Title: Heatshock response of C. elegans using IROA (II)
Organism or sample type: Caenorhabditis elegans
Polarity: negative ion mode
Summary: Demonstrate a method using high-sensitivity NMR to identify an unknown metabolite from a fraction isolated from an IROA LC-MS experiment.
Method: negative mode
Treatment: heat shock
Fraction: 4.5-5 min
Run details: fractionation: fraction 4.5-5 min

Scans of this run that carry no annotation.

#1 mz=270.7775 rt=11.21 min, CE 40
126.905=100  268.778=7  270.777=29

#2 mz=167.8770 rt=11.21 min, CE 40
57.975=7  68.995=15  100.961=15  123.081=8  125.061=7  125.097=13  143.922=8  153.006=9  165.978=11  167.877=100

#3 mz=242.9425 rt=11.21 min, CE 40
54.909=3  59.013=43  71.014=4  146.961=100  174.955=24  181.159=9  189.008=4  197.191=5

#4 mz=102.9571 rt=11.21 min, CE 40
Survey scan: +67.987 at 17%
57.034=7  59.014=5  61.988=25  66.973=3  74.024=5  99.926=29  100.961=100

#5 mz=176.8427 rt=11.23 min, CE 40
118.966=14  146.961=24  176.843=100

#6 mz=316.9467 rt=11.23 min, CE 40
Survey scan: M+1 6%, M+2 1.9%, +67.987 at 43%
52.860=1  57.558=1  64.308=1  64.526=1  67.264=1  79.666=1  91.640=2  112.986=100  176.348=1  194.576=2

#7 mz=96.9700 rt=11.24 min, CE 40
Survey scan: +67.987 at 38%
70.030=2  77.966=6  78.959=100  96.970=17

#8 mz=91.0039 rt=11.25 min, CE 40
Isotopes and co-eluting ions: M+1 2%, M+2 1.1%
84.628=6  89.025=100

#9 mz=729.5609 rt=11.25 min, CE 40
78.959=67  140.011=33  196.037=5  267.233=11  268.236=3  279.232=100  280.236=96  281.247=92  282.251=54  283.254=17

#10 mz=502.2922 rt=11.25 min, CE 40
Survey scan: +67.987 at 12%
78.959=22  140.011=11  142.018=4  152.995=7  156.005=6  298.305=41  299.308=100  305.248=58  306.251=67  307.255=16

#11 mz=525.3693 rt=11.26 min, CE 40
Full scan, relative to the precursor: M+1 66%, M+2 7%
78.959=56  112.986=8  142.018=19  152.995=20  156.006=23  322.303=34  323.307=71  324.311=100  325.312=44  326.335=9

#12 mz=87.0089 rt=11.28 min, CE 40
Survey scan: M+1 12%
62.012=14  62.976=12  84.991=17  87.009=100

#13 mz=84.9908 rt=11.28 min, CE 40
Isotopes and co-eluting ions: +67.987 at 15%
56.686=19  60.623=19  64.814=22  83.025=26  84.991=100

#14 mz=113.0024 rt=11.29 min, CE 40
68.996=100  84.991=2  113.003=3

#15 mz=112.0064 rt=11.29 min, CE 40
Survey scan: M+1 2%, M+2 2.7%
68.996=100  84.991=3

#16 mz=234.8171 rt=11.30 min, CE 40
60.973=3  61.968=2  61.988=3  96.970=3  105.005=3  126.905=100  127.872=3  233.154=59  234.817=35

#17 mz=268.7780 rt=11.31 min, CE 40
91.642=2  126.905=100  268.778=20

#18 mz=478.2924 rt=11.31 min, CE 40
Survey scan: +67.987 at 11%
78.959=10  140.011=5  152.995=2  156.006=1  196.037=3  214.048=4  280.235=1  281.248=100  282.251=75  283.254=20

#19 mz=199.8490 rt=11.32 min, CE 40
57.034=2  57.975=100  59.014=5  61.988=2  103.977=5  111.082=1  137.096=1  139.112=5  183.102=2  199.850=2

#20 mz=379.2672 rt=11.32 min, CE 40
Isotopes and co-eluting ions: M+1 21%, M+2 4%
61.988=69  78.959=100  79.021=10  96.960=38  96.970=18  112.985=11  146.961=14  148.019=11  174.955=49  311.168=52

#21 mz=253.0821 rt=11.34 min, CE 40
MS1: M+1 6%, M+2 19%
51.009=3  85.030=6  112.986=9  125.900=4  142.828=4  145.010=5  229.271=4  253.082=100

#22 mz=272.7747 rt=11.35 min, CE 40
59.013=2  72.993=1  126.905=100  135.031=1  270.777=25  272.776=19

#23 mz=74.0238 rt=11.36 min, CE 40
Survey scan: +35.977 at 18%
56.013=6  72.008=1  72.017=8  74.024=100

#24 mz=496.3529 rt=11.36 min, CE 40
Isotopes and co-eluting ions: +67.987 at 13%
78.959=29  112.986=3  142.018=9  293.287=6  294.291=24  295.295=56  296.298=100  297.301=66  298.305=35  299.309=11

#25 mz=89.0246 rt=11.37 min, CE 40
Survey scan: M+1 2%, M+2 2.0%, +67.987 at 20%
53.134=2  60.471=2  71.833=2  78.076=2  87.009=4  89.025=100

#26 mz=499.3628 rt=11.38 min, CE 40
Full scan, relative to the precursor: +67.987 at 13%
78.959=18  141.015=3  142.018=7  201.054=3  219.065=5  295.295=5  296.298=28  297.301=72  298.305=100  299.308=84

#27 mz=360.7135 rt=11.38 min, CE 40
60.024=2  61.922=2  61.988=8  74.074=2  126.905=100  132.020=2  360.714=21

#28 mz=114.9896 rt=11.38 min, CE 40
68.996=100  69.999=3  72.045=1  84.991=3  98.025=2  99.926=2  112.986=5  113.003=3

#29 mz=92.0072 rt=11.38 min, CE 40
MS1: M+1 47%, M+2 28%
56.940=84  65.014=100  75.937=77

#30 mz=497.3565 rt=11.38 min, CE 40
78.959=18  142.018=6  201.054=2  219.065=4  294.291=9  295.294=33  296.298=69  297.301=100  298.305=46  299.308=18

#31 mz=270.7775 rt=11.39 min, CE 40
126.905=100  268.778=6  270.777=33

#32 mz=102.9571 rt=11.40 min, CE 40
57.034=6  58.029=3  61.988=17  73.048=4  74.024=7  99.926=18  100.961=100

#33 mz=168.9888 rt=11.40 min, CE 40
57.976=50  59.014=52  81.034=51  85.030=70  97.067=67  100.968=68  115.103=51  125.061=70  153.006=100  168.990=69

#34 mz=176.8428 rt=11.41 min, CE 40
95.917=1  118.966=10  146.961=20  147.965=1  149.177=1  176.843=100

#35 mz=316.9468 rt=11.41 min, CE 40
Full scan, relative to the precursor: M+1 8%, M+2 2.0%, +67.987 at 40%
61.885=1  61.988=2  112.986=100  113.989=2  161.977=2  202.935=2  216.107=1

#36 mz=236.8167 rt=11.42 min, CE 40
66.076=4  121.029=7  126.905=100  234.817=21  236.817=41

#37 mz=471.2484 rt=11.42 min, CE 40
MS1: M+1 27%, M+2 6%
78.959=11  80.965=4  112.986=4  156.005=11  208.097=100  209.101=11  383.196=4  411.192=22  412.198=4  471.246=20

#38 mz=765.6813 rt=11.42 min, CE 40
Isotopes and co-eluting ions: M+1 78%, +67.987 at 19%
78.959=100  140.011=13  141.015=13  142.018=43  294.282=25  295.286=52  296.290=61  297.295=53  298.305=34  299.309=29

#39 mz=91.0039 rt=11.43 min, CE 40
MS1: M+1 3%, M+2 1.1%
54.545=9  62.164=8  89.024=100

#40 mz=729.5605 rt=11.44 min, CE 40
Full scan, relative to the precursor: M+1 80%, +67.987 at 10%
78.959=61  140.011=37  196.037=3  267.232=16  268.236=5  279.232=100  280.235=85  281.247=95  282.251=56  283.254=20

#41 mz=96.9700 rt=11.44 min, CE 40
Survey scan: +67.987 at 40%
51.911=1  67.977=1  76.072=2  77.966=3  78.959=100  79.958=2  96.970=21

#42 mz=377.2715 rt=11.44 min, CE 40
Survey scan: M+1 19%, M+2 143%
61.988=42  68.996=12  78.959=100  96.961=22  120.973=10  124.959=10  146.961=14  174.956=42  291.045=10  311.168=21

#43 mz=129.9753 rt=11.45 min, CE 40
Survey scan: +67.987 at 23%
59.014=7  61.988=100  85.030=3  85.066=3  87.045=10  88.041=2  102.047=2  128.009=2  128.035=3  128.052=2

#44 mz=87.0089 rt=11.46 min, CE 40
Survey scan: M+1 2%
58.978=11  62.972=12  87.009=100

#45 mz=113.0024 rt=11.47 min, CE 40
68.996=100  84.991=2  113.003=4

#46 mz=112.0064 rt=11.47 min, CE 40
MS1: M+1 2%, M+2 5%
68.996=100  84.991=3

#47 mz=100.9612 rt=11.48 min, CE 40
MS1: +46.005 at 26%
57.034=1  61.988=3  65.063=1  76.891=1  78.966=5  98.907=2  98.973=8  99.010=4  100.961=100

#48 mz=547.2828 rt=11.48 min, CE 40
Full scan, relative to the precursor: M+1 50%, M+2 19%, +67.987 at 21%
78.959=10  140.011=5  152.995=3  196.038=2  214.048=3  215.051=1  281.248=100  282.251=81  283.255=34  284.259=5

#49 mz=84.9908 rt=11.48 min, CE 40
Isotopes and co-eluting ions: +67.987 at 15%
82.954=19  83.025=23  84.991=100

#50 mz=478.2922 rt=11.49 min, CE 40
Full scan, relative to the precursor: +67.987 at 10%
78.959=8  140.012=4  152.995=2  196.038=3  214.048=4  281.248=100  282.251=77  283.254=21

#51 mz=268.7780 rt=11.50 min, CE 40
126.905=100  268.778=20

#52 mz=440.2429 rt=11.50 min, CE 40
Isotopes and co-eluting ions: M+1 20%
61.988=21  68.996=17  78.959=100  96.961=16  112.985=14  152.995=20  156.005=41  208.097=10  382.162=13  397.189=35

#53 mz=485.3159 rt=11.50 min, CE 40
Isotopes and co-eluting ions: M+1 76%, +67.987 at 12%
78.959=23  142.018=12  281.247=13  282.251=31  283.255=100  284.258=87  284.292=9  285.261=79  286.265=31  287.267=10

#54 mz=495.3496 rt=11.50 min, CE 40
78.959=27  142.018=8  281.247=6  292.285=7  293.288=22  294.291=54  295.295=100  296.298=91  297.301=64  298.305=29

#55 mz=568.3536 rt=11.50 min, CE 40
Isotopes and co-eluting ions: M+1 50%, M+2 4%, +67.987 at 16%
68.996=4  78.959=40  142.019=6  152.996=4  156.006=6  296.298=6  297.301=46  298.305=74  299.308=100  544.343=4

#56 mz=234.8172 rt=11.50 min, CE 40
73.030=3  89.025=3  126.905=100  147.972=3  178.099=4  196.144=3  199.948=3  233.154=43  234.817=30

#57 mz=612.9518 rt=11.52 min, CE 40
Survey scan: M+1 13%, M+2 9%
78.959=15  112.986=4  118.992=31  152.995=6  156.006=11  168.989=32  212.979=11  262.975=16  281.248=100  340.388=3

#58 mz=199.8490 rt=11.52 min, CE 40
57.975=100  58.897=1  59.014=4  59.971=2  61.988=2  87.009=1  103.977=6  134.962=1  139.112=7  199.849=2

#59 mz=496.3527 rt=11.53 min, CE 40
78.959=16  142.018=6  281.248=3  293.288=6  294.291=21  295.295=59  296.298=100  297.301=75  298.305=34  299.308=13

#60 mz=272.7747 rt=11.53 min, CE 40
59.014=6  61.086=1  73.030=1  87.009=2  126.905=100  239.244=1  254.245=2  270.777=21  272.775=21

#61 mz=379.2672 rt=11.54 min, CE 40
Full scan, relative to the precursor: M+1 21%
61.988=56  78.959=100  86.911=12  96.961=80  103.949=13  124.837=11  142.102=11  149.967=13  155.176=12  174.955=27

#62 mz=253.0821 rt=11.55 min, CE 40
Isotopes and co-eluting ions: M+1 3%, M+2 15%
56.935=4  78.096=5  112.985=8  160.873=6  207.138=6  253.082=100

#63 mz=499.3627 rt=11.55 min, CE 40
78.959=13  142.018=7  156.005=2  201.054=3  219.065=4  295.295=4  296.298=26  297.301=68  298.305=100  299.308=84

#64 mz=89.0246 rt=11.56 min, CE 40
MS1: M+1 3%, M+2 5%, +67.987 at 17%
52.049=2  59.953=2  62.659=2  71.857=3  83.758=2  89.025=100

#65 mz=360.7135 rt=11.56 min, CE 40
61.988=2  89.025=2  96.961=65  126.905=100  158.067=2  188.205=2  227.117=2  293.178=85  294.181=15  360.712=19

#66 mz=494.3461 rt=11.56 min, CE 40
78.959=26  281.248=10  291.281=16  292.285=24  293.288=49  294.291=100  295.295=100  296.298=77  297.302=50  298.306=11

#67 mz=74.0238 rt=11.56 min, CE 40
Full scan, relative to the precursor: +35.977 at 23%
51.344=1  55.345=1  56.013=6  60.250=1  67.698=1  72.008=2  72.017=8  74.024=100

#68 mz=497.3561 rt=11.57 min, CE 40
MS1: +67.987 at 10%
78.959=13  142.018=6  201.054=2  219.065=3  294.291=10  295.295=30  296.298=73  297.301=100  298.305=52  299.308=21

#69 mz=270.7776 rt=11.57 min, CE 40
59.014=1  126.905=100  268.778=6  270.777=32

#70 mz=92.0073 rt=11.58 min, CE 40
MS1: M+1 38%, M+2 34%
53.339=97  64.133=99  68.380=87  70.202=100  81.818=98

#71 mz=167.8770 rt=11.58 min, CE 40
68.995=9  81.034=5  94.971=5  97.066=8  100.968=5  125.097=8  153.006=7  167.877=100

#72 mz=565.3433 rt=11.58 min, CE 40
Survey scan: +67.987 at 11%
61.988=3  78.959=41  142.018=11  152.995=8  294.290=4  295.295=33  296.298=63  297.302=100  298.305=49  299.309=18

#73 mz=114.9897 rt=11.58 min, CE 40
68.996=100  69.999=3  84.991=3  98.025=2  99.927=2  112.986=6  113.003=4

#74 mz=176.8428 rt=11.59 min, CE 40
118.966=7  146.961=14  176.843=100

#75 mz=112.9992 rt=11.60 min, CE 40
68.996=100  84.991=2  113.003=3

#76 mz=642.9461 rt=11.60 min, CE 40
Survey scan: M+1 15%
71.043=1  78.959=9  118.992=14  152.996=3  156.005=2  168.989=21  184.984=100  281.248=2  398.283=2  601.660=1

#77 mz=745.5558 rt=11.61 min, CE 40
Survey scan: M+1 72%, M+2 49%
78.959=35  140.012=20  196.037=8  280.235=5  281.248=100  282.251=59  283.260=41  284.267=27  285.270=8  295.263=6

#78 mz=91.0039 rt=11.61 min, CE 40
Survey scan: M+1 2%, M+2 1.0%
55.822=6  67.654=7  72.923=8  74.871=9  85.537=7  89.025=100

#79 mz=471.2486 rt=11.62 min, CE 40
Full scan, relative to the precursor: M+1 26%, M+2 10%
78.959=7  208.097=100  209.101=14  262.144=4  383.191=6  398.195=3  411.192=25  412.193=4  437.245=7  471.246=18

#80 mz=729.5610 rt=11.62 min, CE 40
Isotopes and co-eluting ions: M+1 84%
78.959=56  140.011=34  267.233=13  268.236=5  279.232=100  280.235=96  281.247=86  282.251=56  283.256=18  467.325=3

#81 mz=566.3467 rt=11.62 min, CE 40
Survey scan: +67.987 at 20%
59.014=5  78.959=88  142.018=7  152.995=26  156.005=5  295.295=22  296.298=47  297.301=90  298.305=100  299.308=34

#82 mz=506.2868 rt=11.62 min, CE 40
78.959=15  152.995=21  153.999=2  156.007=2  281.248=100  282.251=64  283.255=11  308.265=5  309.276=8  310.280=6

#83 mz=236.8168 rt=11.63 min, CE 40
121.030=6  126.905=100  169.826=4  225.784=5  234.817=11  236.816=41

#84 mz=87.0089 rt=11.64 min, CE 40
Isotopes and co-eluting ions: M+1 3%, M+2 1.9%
59.638=10  80.850=12  87.009=100

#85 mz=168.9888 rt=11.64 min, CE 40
68.996=85  85.030=81  90.976=44  97.030=66  97.067=100  119.132=46  122.021=52  125.096=96  127.076=69  130.862=50

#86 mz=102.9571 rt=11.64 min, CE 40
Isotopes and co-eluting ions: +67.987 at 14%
58.029=3  59.014=4  59.961=4  61.988=21  74.024=5  89.084=4  99.926=23  100.961=100  100.968=15

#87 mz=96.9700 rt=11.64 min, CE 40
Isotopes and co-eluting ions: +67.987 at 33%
69.034=2  77.966=7  78.959=100  79.958=2  96.970=19

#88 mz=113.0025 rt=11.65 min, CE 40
68.996=100  69.999=1  84.991=2  113.003=3

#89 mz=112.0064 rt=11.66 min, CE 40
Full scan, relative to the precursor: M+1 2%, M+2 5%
68.996=100  84.991=2  91.642=1

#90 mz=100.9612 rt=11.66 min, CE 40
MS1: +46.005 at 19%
59.928=1  61.988=2  71.014=1  78.966=2  98.972=7  99.009=3  100.961=100

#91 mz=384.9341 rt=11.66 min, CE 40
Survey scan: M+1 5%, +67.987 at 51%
53.009=2  61.988=3  96.961=2  111.051=2  112.986=100  249.202=2

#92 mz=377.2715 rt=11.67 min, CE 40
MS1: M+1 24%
61.988=26  66.058=10  68.996=14  78.959=100  96.961=42  96.970=11  174.956=25  331.285=11

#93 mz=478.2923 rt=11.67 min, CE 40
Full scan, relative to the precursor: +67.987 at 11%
78.959=11  140.011=6  152.995=2  156.005=1  196.037=3  214.048=3  280.234=1  281.248=100  282.251=78  283.254=24

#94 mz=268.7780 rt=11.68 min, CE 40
126.905=100  268.778=21

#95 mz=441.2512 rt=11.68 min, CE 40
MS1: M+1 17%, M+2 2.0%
68.996=3  78.959=67  79.958=3  96.961=72  96.970=100  102.957=2  112.986=3  122.975=3  156.005=7  441.251=11

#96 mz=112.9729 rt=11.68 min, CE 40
68.996=100  69.999=2  84.991=3

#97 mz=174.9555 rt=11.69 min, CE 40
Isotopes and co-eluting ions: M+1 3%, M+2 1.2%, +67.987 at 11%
61.988=9  74.016=2  99.926=2  111.082=2  118.966=43  146.961=100  147.964=2  154.947=5  156.075=7  156.943=2

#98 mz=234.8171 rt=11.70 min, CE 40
113.987=3  116.929=3  126.905=100  184.036=3  233.154=62  234.817=35

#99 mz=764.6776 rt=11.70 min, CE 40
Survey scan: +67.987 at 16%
78.959=100  140.011=15  142.018=36  293.279=15  294.283=29  295.286=57  296.289=61  297.294=45  298.305=22  299.308=17

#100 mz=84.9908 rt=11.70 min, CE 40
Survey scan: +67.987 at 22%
56.929=19  57.473=21  61.286=19  69.260=22  83.025=23  84.991=100

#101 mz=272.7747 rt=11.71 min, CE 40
59.014=3  61.988=2  126.905=100  143.903=1  270.777=18  272.775=19

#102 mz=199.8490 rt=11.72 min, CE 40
57.975=100  59.013=4  61.988=2  103.977=2  111.081=2  134.963=2  139.112=6  155.108=2  183.101=2  199.850=2

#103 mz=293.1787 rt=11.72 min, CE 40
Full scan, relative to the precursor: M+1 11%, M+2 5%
57.975=71  61.988=4  75.991=3  96.961=100  136.089=6  192.115=4  193.159=27  221.154=5  236.104=4  293.178=44

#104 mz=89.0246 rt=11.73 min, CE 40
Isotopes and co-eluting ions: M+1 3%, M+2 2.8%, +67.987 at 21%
55.925=2  71.014=2  87.009=3  89.025=100

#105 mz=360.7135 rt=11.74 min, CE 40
61.988=3  69.064=2  96.960=3  126.905=100  148.037=2  293.178=3  360.712=15

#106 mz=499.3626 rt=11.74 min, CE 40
68.995=7  78.959=31  142.018=12  156.006=5  200.051=6  201.054=17  296.298=24  297.301=72  298.305=100  299.308=85

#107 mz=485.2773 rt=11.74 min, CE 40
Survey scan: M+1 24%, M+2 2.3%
78.959=27  96.961=100  282.251=12  283.255=34  283.294=26  284.258=20  284.298=51  285.263=20  285.300=24  485.277=45

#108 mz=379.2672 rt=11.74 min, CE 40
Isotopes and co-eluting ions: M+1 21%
61.988=84  61.997=11  78.959=92  88.003=9  96.961=100  96.970=14  174.955=14  277.161=11  311.166=13

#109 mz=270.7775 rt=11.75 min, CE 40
59.014=3  126.905=100  268.778=5  270.777=29

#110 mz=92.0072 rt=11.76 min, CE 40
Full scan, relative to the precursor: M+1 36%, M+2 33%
50.903=59  53.265=100  65.240=64  74.400=62  84.304=66

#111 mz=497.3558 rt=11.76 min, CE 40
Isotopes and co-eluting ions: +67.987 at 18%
78.959=33  112.986=6  142.018=12  201.054=9  294.292=9  295.295=29  296.298=73  297.301=100  298.305=54  299.308=17

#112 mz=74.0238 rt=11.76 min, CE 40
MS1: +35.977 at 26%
56.013=3  57.215=1  57.334=1  72.017=8  74.024=100

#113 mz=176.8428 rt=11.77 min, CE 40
92.976=1  118.966=4  146.961=11  176.843=100

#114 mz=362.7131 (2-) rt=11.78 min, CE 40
61.988=6  96.961=6  126.905=100  134.577=3  235.858=4  303.500=3  360.715=8  362.712=30  589.482=4  672.724=4

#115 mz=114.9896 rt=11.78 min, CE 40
68.996=100  69.999=3  72.045=1  84.991=3  98.025=2  99.926=2  112.986=6  113.003=3

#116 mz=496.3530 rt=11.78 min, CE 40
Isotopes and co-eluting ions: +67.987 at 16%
78.959=45  142.018=13  200.050=9  201.054=10  294.291=22  295.295=59  296.298=100  297.301=76  298.305=33  299.309=12

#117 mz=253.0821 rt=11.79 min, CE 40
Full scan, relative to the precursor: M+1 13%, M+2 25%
64.074=4  68.996=10  112.986=6  122.015=5  154.848=5  160.873=9  208.142=5  225.275=5  253.083=100

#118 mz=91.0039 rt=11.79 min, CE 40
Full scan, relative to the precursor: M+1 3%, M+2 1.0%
51.447=8  89.025=100
